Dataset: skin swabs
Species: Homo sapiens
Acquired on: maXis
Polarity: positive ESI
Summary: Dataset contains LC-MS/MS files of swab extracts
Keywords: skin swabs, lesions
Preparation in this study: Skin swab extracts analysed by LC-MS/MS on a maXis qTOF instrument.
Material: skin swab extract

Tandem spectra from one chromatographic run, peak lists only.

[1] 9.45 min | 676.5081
peak_mz,RelativeIntensity
97.1056,15.5
115.0773,16.3
115.1125,71.4
117.0895,84.3
117.1126,17.1
169.1011,18.6
173.1527,91.5
175.1343,100.0
176.1382,27.6
203.1633,21.5
231.2012,28.4
232.1892,17.0
233.1735,79.0
262.2524,15.8
291.2182,32.8
349.2589,35.9
467.8278,16.5
663.4570,33.3

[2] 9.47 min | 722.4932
peak_mz,RelativeIntensity
96.0564,13.4
116.1172,13.9
327.0819,20.2
383.1401,14.5
439.1986,38.8
452.2076,13.5
492.9929,15.3
495.2663,64.8
496.2673,13.4
551.3264,24.2
552.3291,14.7
607.3906,43.0
608.3837,24.2
663.4464,100.0
664.4606,23.1
665.4684,13.3
685.4328,45.9
719.6363,14.1

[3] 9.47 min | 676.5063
peak_mz,RelativeIntensity
100.0861,12.8
115.1122,100.0
117.0922,75.7
117.1160,14.6
173.1530,87.7
174.1630,17.3
175.1326,65.6
176.1352,11.9
228.1272,13.2
233.1761,55.2
263.2646,11.3
291.2169,34.8
298.2787,12.2
313.3101,17.6
407.3095,12.7
543.4026,11.6
545.4103,13.0
607.3898,16.8

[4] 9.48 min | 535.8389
peak_mz,RelativeIntensity
246.8100,63.9
272.8062,27.1
274.8015,66.0
282.2809,100.0
283.2780,45.4
299.3033,28.4
318.7985,89.0
319.7946,28.0
361.7993,36.4
363.7907,42.6
408.7422,26.0
408.7905,38.5
432.1555,29.9
453.7849,69.9
471.7914,38.3
472.7838,32.9
487.8396,32.3
489.8066,35.1

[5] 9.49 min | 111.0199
peak_mz,RelativeIntensity
110.0692,100.0
110.9114,8.1
111.0163,7.5
111.0644,98.2

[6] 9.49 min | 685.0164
peak_mz,RelativeIntensity
81.0296,21.6
115.1114,100.0
116.1143,25.4
117.0924,59.4
173.1546,87.9
175.1341,28.7
214.1500,27.2
215.1650,20.6
231.1945,22.3
234.1806,17.4
243.1759,38.3
272.1992,18.4
289.2371,34.7
301.2144,23.3
330.2521,16.5
371.2443,34.0
521.3834,18.0
543.3843,18.6

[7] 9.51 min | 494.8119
peak_mz,RelativeIntensity
201.8497,25.5
228.1149,30.2
229.8055,38.6
283.9600,29.4
318.7879,100.0
330.1339,27.7
363.7909,36.5
366.2425,38.3
381.7993,30.5
391.8067,29.8
408.7937,37.6
435.9656,27.0
453.7807,26.6
471.7950,63.1
472.9725,28.7
475.3996,39.7
489.8100,79.8
494.8107,27.3

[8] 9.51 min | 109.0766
peak_mz,RelativeIntensity
108.0525,16.0
109.0758,100.0

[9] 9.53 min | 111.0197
peak_mz,RelativeIntensity
84.9354,90.0
88.0060,98.9
100.0154,100.0
111.0218,97.8

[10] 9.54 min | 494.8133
peak_mz,RelativeIntensity
85.0998,26.7
98.9889,52.9
119.9532,43.8
182.1242,27.9
206.1080,27.9
214.0478,41.3
215.8096,27.5
223.0622,28.8
227.2244,53.8
228.1188,30.8
408.7893,75.8
413.3236,28.8
424.8421,30.8
446.2787,37.5
453.7787,36.3
453.8207,29.2
471.7921,56.2
489.8072,100.0

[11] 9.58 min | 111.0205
peak_mz,RelativeIntensity
109.9321,9.4
110.0583,42.3
110.0715,47.3
110.0940,34.2
111.0202,100.0
111.0598,78.7

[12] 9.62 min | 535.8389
peak_mz,RelativeIntensity
272.8099,30.4
273.8017,37.6
274.8015,38.1
316.7996,35.2
337.8055,29.6
363.7853,100.0
379.7905,29.4
397.7964,35.7
408.7939,69.4
409.7914,33.0
422.1029,29.9
453.7872,50.1
471.7980,90.1
489.8092,81.2
490.7972,38.8
512.8193,39.5
514.8364,32.3
532.4988,41.5

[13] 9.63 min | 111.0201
peak_mz,RelativeIntensity
83.9979,32.9
111.0169,100.0

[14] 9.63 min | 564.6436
peak_mz,RelativeIntensity
228.1214,8.5
229.1247,6.1
242.8396,4.8
281.8667,4.7
282.2797,16.5
284.9981,5.0
295.8258,6.2
299.3075,6.9
310.3057,19.4
314.2200,5.5
327.3436,7.1
328.8345,5.2
361.0378,5.0
375.1291,5.0
477.2500,6.7
520.9864,5.0
521.3582,5.1
564.6459,100.0

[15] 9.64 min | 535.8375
peak_mz,RelativeIntensity
246.8102,32.6
274.8017,71.8
282.2768,63.6
299.3194,22.0
318.7900,43.1
319.7952,28.0
363.7901,56.6
379.7788,27.9
408.7863,29.4
451.7765,27.2
453.7863,23.4
471.7978,80.9
487.8174,35.9
489.8105,100.0
490.8100,31.4
494.8244,25.3
512.8238,48.2
533.4536,27.9

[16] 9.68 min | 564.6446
peak_mz,RelativeIntensity
105.0338,5.4
150.1199,7.0
190.8788,5.2
228.1232,13.6
245.8863,5.4
247.0494,6.4
281.2918,7.7
282.2748,14.3
306.2551,5.1
310.3062,12.4
357.1657,5.7
373.2323,5.2
433.9873,5.5
437.3458,5.3
522.9928,5.2
526.0052,6.9
526.7435,5.6
564.6388,100.0

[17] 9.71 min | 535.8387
peak_mz,RelativeIntensity
172.8596,32.6
274.7996,54.0
282.2874,43.8
290.8004,27.0
318.7896,63.7
337.8057,21.0
363.7862,44.8
408.7910,69.5
409.7986,23.4
426.7949,38.4
451.7823,31.7
453.7812,41.3
471.7948,100.0
472.8069,21.6
487.8069,23.7
489.8147,73.4
512.8252,49.6
533.3615,19.9

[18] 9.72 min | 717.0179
peak_mz,RelativeIntensity
115.1136,68.8
173.1527,100.0
175.1336,18.8
214.1544,22.1
231.1950,18.6
243.1772,20.4
272.2027,13.8
289.2345,15.7
291.2151,16.5
301.2170,22.5
301.7165,29.5
329.2011,10.9
347.2780,12.7
369.2605,10.9
371.2355,13.0
487.3259,11.2
601.4449,11.1
713.5553,12.5

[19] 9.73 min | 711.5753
peak_mz,RelativeIntensity
115.1128,4.1
159.1354,2.5
231.1988,2.9
233.1851,2.8
273.2000,2.5
324.2426,2.6
331.2469,2.2
331.2931,2.3
405.3243,2.7
437.2002,2.4
458.9367,2.2
463.3741,2.2
621.4199,3.2
648.6199,3.2
707.6110,2.3
708.5858,2.5
709.5969,3.9
711.5746,100.0

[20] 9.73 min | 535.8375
peak_mz,RelativeIntensity
93.0710,22.9
254.2562,22.7
273.7922,25.3
274.8143,28.6
281.3086,27.6
282.2785,77.4
318.7892,93.7
363.7942,57.5
381.7951,22.5
408.7877,59.2
415.8044,25.9
426.8008,34.7
453.7897,88.4
471.7961,100.0
487.8134,42.4
489.8073,64.7
490.8041,24.9
512.8284,33.1

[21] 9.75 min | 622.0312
peak_mz,RelativeIntensity
115.0723,11.2
133.9734,8.1
179.0018,8.0
179.1837,10.1
191.9795,7.4
226.9221,10.2
228.1159,9.1
267.9426,8.5
282.9217,7.5
329.1316,9.2
348.3654,8.2
402.9807,8.0
407.9975,8.3
540.0093,9.9
556.3246,8.1
591.3886,7.5
619.4254,9.4
622.0339,100.0

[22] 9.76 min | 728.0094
peak_mz,RelativeIntensity
115.1109,5.8
118.0949,3.3
173.1526,17.6
197.0977,3.2
227.1917,3.4
231.2043,6.0
243.1699,5.8
301.2245,3.4
389.2542,3.4
658.3223,3.9
661.4718,3.5
679.4827,3.4
690.3110,3.4
716.5444,3.4
725.0324,17.1
725.5216,12.3
726.0311,13.7
728.0089,100.0

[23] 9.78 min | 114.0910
peak_mz,RelativeIntensity
96.0434,10.9
102.5096,16.4
114.0905,100.0

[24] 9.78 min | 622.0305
peak_mz,RelativeIntensity
177.0753,21.2
259.0965,18.3
269.9464,16.6
288.9078,23.6
291.9630,18.5
292.2338,21.6
298.7417,15.2
320.2040,17.4
332.9328,16.3
340.7271,25.6
342.1965,16.1
504.3239,14.3
574.8784,17.0
583.2821,15.7
611.9893,24.5
619.3879,14.1
619.4870,20.5
622.0334,100.0

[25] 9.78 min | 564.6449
peak_mz,RelativeIntensity
181.0842,6.4
207.0226,4.0
209.0112,5.7
228.1211,7.0
260.7368,5.1
281.2925,6.1
282.2838,4.4
284.1030,5.3
310.3088,13.1
327.3383,4.4
409.2326,5.4
525.3312,4.6
545.5054,5.0
561.2460,5.5
562.1346,4.1
562.4071,4.9
562.4644,4.4
564.6487,100.0

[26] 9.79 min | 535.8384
peak_mz,RelativeIntensity
273.7955,35.6
274.8026,53.6
282.2821,97.6
290.8014,23.2
291.7970,25.6
318.8009,100.0
363.7904,67.5
364.7971,26.8
364.8147,25.6
381.7979,35.6
408.7850,59.6
409.8210,28.2
451.0800,24.9
453.7887,78.0
454.7840,30.9
471.7993,55.8
489.8137,79.0
512.8443,32.8

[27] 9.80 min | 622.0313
peak_mz,RelativeIntensity
82.0330,14.9
205.1166,15.7
243.8959,12.5
250.2614,11.7
255.0768,14.0
300.0318,11.9
323.9860,12.2
338.3441,18.8
460.9825,12.8
462.3451,14.6
558.0143,16.9
564.6442,12.3
602.0632,13.9
611.9228,13.3
619.0726,12.5
619.4354,13.9
620.0434,15.7
622.0329,100.0

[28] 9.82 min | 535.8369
peak_mz,RelativeIntensity
172.8642,21.3
273.8020,14.7
282.2764,37.0
299.3004,16.1
316.7916,20.3
318.7948,46.7
319.7855,18.1
363.7945,23.2
381.7944,18.9
408.7883,18.3
453.7867,39.8
471.7999,38.0
487.8090,27.0
489.8068,100.0
490.8063,13.6
495.8116,13.3
507.9031,14.2
519.5261,16.7

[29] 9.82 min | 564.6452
peak_mz,RelativeIntensity
154.0367,5.4
169.9131,8.1
178.0882,8.6
228.1191,18.7
247.8035,7.7
252.0524,12.9
274.8349,6.6
282.2759,15.4
299.3093,9.3
310.3055,14.5
330.8443,8.4
378.3400,11.2
388.1042,5.5
455.9785,5.6
525.3715,6.5
531.7927,6.3
562.5837,5.2
564.6421,100.0

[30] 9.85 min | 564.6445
peak_mz,RelativeIntensity
107.0583,9.2
228.1200,14.6
247.0123,8.6
295.2076,7.7
299.3038,12.1
306.2729,7.6
307.8072,7.6
330.8411,15.3
347.8130,8.1
359.3003,7.0
439.7093,7.6
496.8982,7.8
503.8611,11.1
507.3320,9.4
521.2774,7.8
542.7920,7.4
562.5003,9.3
564.6427,100.0

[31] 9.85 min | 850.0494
peak_mz,RelativeIntensity
103.0792,21.4
158.9837,16.7
266.9988,16.0
301.0099,19.3
313.0336,15.7
336.3008,18.1
414.1713,13.8
569.3723,23.1
636.4558,25.5
648.1620,16.0
741.9874,18.6
802.4685,17.4
807.9973,100.0
808.9650,15.2
820.0864,25.5
847.1112,23.1
847.6223,17.6
850.0394,35.7

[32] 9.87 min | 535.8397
peak_mz,RelativeIntensity
248.0976,17.0
273.7948,22.0
274.8042,61.4
282.2785,37.0
290.7975,19.8
316.8065,22.1
318.7899,72.3
363.7924,28.0
381.7959,22.0
397.7972,18.8
408.7908,55.2
451.7927,24.2
453.7825,30.4
471.7983,52.1
472.7927,25.3
489.8099,100.0
494.8039,23.5
512.8209,41.5

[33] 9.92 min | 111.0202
peak_mz,RelativeIntensity
90.5086,53.7
91.5043,18.6
99.5122,100.0
104.6194,17.7

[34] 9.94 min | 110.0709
peak_mz,RelativeIntensity
109.0775,30.6
110.0726,100.0

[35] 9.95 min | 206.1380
peak_mz,RelativeIntensity
91.0563,41.8
124.1122,27.1
148.9878,23.0
149.1059,26.6
162.1023,5.3
164.1029,26.6
165.0881,45.9
174.0839,27.1
190.1291,7.4
206.1349,100.0

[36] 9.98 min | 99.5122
peak_mz,RelativeIntensity
74.9396,19.9
78.9986,24.5
84.9953,33.1
87.0035,63.1
88.0046,75.8
88.9995,23.3
89.9636,17.9
90.0047,29.4
91.0090,100.0
96.0104,23.1
97.0087,85.9
98.0013,26.2

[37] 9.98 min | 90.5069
peak_mz,RelativeIntensity
77.9966,25.3
79.0195,26.0
82.9984,26.3
83.9951,33.1
84.9987,23.6
87.0045,61.3
88.0041,100.0
89.0015,74.7

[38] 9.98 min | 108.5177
peak_mz,RelativeIntensity
78.0051,34.1
81.9365,12.8
82.9985,35.0
86.0082,37.4
87.0044,78.3
89.0067,23.7
89.9921,30.0
90.9493,61.1
92.1181,29.7
98.0138,100.0
99.9463,15.1
100.0128,31.8
100.9438,16.6
105.0226,32.1
107.0157,31.2

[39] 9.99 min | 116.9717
peak_mz,RelativeIntensity
74.9384,31.7
105.0197,67.8
108.9575,35.0
113.9630,44.3
114.9589,32.8
116.9713,100.0

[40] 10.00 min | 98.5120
peak_mz,RelativeIntensity
78.0000,40.4
82.9984,23.1
83.9941,23.1
84.9935,13.1
86.0030,14.1
87.0041,100.0
88.0023,31.8
89.0089,21.1
90.0084,19.5
92.0143,13.3
96.0117,10.2
97.0027,12.6

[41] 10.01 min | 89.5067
peak_mz,RelativeIntensity
77.0027,5.9
77.9982,29.3
79.0008,13.9
81.9427,3.6
87.0040,100.0
88.0043,23.6
